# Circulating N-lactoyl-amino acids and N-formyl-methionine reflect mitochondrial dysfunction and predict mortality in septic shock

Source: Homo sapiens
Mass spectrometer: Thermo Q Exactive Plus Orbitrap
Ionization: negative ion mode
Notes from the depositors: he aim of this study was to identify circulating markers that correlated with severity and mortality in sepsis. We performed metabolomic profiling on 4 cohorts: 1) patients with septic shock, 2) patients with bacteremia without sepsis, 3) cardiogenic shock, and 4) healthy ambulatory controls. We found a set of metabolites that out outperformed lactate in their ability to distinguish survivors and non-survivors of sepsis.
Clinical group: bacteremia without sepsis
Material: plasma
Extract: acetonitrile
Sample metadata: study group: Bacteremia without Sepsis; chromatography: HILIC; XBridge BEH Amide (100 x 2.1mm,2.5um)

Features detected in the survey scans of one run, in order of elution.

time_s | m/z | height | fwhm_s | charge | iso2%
359 | 226.028 | 1.8e5 | 23 | - | -
359 | 141.053 | 1.6e5 | 10 | - | -
360 | 377.055 | 6.2e5 | 6 | - | -
360 | 295.052 | 5.6e5 | 8 | - | -
360 | 223.133 | 2.7e5 | 25 | - | -
360 | 174.037 | 2.3e5 | 17 | - | -
360 | 114.020 | 2.1e5 | 11 | - | -
360 | 71.014 | 1.6e5 | 14 | - | -
361 | 155.033 | 4.2e5 | 32 | - | -
361 | 459.059 | 3.9e5 | 8 | - | -
361 | 541.062 | 1.9e5 | 7 | - | -
361 | 72.009 | 1.5e5 | 7 | - | -
361 | 235.031 | 1.3e5 | 8 | - | -
363 | 141.031 | 4.9e5 | 9 | - | -
363 | 141.934 | 4.8e5 | 10 | - | -
363 | 275.038 | 4.4e5 | 6 | - | -
363 | 247.985 | 2.4e5 | 10 | - | -
365 | 228.049 | 7.8e5 | 5 | - | -
365 | 179.038 | 5.9e5 | 11 | - | -
365 | 185.076 | 2.8e5 | 8 | - | -
366 | 131.083 | 7.1e5 | 5 | - | -
366 | 332.034 | 6.4e5 | 5 | - | -
366 | 338.095 | 4.5e5 | 5 | - | -
366 | 168.078 | 2.0e5 | 5 | - | -
366 | 115.076 | 1.8e5 | 10 | - | -
367 | 164.978 | 1.7e5 | 7 | - | -
368 | 647.972 | 4.4e5 | 21 | - | -
370 | 141.934 | 4.4e5 | 6 | - | -
370 | 70.339 | 4.0e5 | 6 | - | -
370 | 140.109 | 3.9e5 | 13 | - | -
370 | 223.038 | 2.1e5 | 5 | - | -
370 | 101.011 | 1.6e5 | 34 | - | -
371 | 141.041 | 7.0e5 | 15 | - | -
371 | 920.046 | 4.9e5 | 7 | - | -
371 | 304.845 | 4.1e5 | 31 | - | -
371 | 751.482 | 3.7e5 | 9 | - | -
371 | 222.909 | 3.6e5 | 31 | - | -
371 | 305.052 | 3.2e5 | 7 | - | -
371 | 113.993 | 2.9e5 | 21 | - | -
371 | 782.958 | 2.4e5 | 8 | - | -
